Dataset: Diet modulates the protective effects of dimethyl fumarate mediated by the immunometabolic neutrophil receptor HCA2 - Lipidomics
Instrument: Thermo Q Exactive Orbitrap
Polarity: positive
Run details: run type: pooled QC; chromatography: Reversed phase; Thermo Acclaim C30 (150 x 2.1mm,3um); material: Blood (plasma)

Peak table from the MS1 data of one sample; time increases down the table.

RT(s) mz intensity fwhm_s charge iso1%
1282 904.8328 8.3e8 8 1 62
1282 930.8476 2.5e8 11 1 64
1282 716.6337 1.6e8 11 1 54
1282 909.7873 1.0e8 11 1 61
1282 1389.2177 6.5e7 8 1 102
1282 721.5888 5.0e7 11 1 56
1282 935.8029 3.2e7 8 1 63
1282 631.5658 2.9e7 11 1 38
1282 1582.3713 1.2e7 14 - -
1282 942.8479 9.9e6 14 1 61
1284 878.8173 4.6e8 11 1 62
1284 852.8015 9.3e7 8 1 58
1284 883.7723 6.4e7 11 1 62
1284 605.5501 6.4e7 11 1 44
1284 1313.1880 6.0e7 8 - -
1284 704.6337 4.7e7 11 1 57
1284 956.8633 4.0e7 17 1 69
1284 383.3667 3.6e7 11 1 29
1284 579.5347 3.0e7 14 1 36
1284 709.5891 2.0e7 8 - -
1284 1327.2014 1.5e7 11 1 97
1284 857.7566 1.2e7 8 - -
1284 982.8777 1.0e7 14 1 69
1287 640.6025 6.3e7 8 1 49
1287 1339.2017 3.2e7 11 1 97
1287 1295.1463 3.1e7 14 1 55
1287 991.9203 2.2e7 8 1 82
1287 1942.7200 1.3e7 14 1 156
1290 666.6185 1.4e9 14 1 51
1290 1315.2044 1.4e9 14 1 98
1290 1289.1891 5.1e8 11 1 99
1290 370.3542 4.2e8 14 - -
1290 1263.1728 1.8e8 14 1 95
1290 1017.9362 9.9e7 11 1 82
1290 1963.7856 9.3e7 11 1 145
1290 1937.7708 6.3e7 11 1 149
1290 1298.1779 2.2e7 14 1 102
1290 1237.1560 2.2e7 8 1 99
1290 649.5916 2.1e7 8 - -
1290 1885.7403 1.6e7 11 1 124
1293 671.5728 1.9e8 17 1 48
1293 1320.1563 7.1e7 17 1 100
1293 1968.7332 1.6e7 17 1 145
1293 892.8320 1.0e7 14 1 56
1296 1341.2177 2.4e8 11 1 104
1296 692.6334 2.0e8 14 1 50
1296 697.5886 6.5e7 14 1 53
1296 1368.2371 3.6e7 14 1 52
1296 1346.1712 2.8e7 14 1 110
1296 874.7853 1.6e7 11 1 63
1296 1989.7989 1.5e7 14 1 160
1296 918.8478 1.3e7 14 1 63
1296 836.8057 1.0e7 20 1 58
1298 1329.2185 5.1e7 11 1 99
1298 1304.2076 3.4e7 11 1 52
1298 383.3665 2.5e7 11 1 31
1298 680.6331 2.5e7 23 - -
1298 1355.2327 1.7e7 17 1 102
1298 862.8219 1.6e7 11 1 57
1298 565.5550 1.4e7 11 1 37
1298 888.8379 1.2e7 11 1 67
1298 810.7903 1.1e7 8 1 52
1301 906.8484 7.6e7 12 1 63
1301 932.8642 6.7e7 14 1 66
1301 911.8038 1.2e7 12 - -
1301 937.8190 1.1e7 14 1 56
1301 1277.1888 9.9e6 14 1 92
1304 958.8796 5.2e7 14 1 67
1304 880.8330 2.9e7 12 1 58
1304 397.3825 1.4e7 12 1 33
1304 699.5997 1.1e7 20 1 48
1307 984.8951 1.9e7 17 1 70
1310 1326.2770 5.2e8 9 1 97
1310 1969.8330 1.2e8 9 1 150
1310 1976.8893 9.8e7 9 1 155
1310 675.6771 9.5e7 11 1 49
1310 1331.2311 5.2e7 12 1 90
1310 1302.2088 4.0e7 9 1 99
1310 1325.2703 3.5e7 9 - -
1310 1981.8228 2.9e7 12 1 137
1310 1974.7799 2.9e7 15 1 156
1310 1026.9948 2.7e7 9 1 84
1310 1309.2497 2.3e7 14 1 93
1313 369.3511 8.7e8 11 1 29
1313 1319.2362 8.6e8 11 1 99
1313 668.6337 3.4e8 11 1 51
1313 1019.9518 9.4e7 11 1 77
1313 1324.1882 8.3e7 11 1 91
1313 673.5894 6.3e7 14 1 47
1313 1950.8745 3.4e7 8 1 162
1313 916.8684 1.1e7 14 1 60
1313 864.8370 1.0e7 11 1 57
1316 1293.2208 3.9e8 11 1 97
1316 1300.2627 8.6e7 11 1 91
1316 1943.8176 8.2e7 11 1 146
1316 1917.8029 7.8e7 8 1 144
1316 1298.1744 4.9e7 14 1 97
1316 642.6180 3.7e7 14 1 45
1316 1276.1932 2.9e7 11 1 98
1316 1948.7658 2.6e7 17 1 138
1316 890.8532 1.5e7 14 1 72
1316 593.5861 1.1e7 11 1 40
1316 1955.8110 1.1e7 11 1 147
1316 1306.2218 1.1e7 14 - -
1318 1267.2053 1.2e8 11 1 99
1318 1891.7875 3.6e7 11 1 137
1318 1922.7531 2.8e7 11 1 144
1318 1272.1600 2.5e7 11 1 103
1318 960.8956 2.4e7 14 1 63
1318 1250.1775 2.1e7 11 1 97
1318 934.8797 2.0e7 11 1 68
1318 1307.2326 1.9e7 14 1 84
1318 1896.7401 1.7e7 11 1 143
1318 1334.2483 1.2e7 17 1 47
1321 986.9112 2.1e7 14 1 65
1321 908.8644 1.0e7 11 1 63
1330 593.5884 1.0e7 14 - -
1338 1328.2250 2.6e7 12 1 95
1338 1323.2714 2.1e7 12 1 96
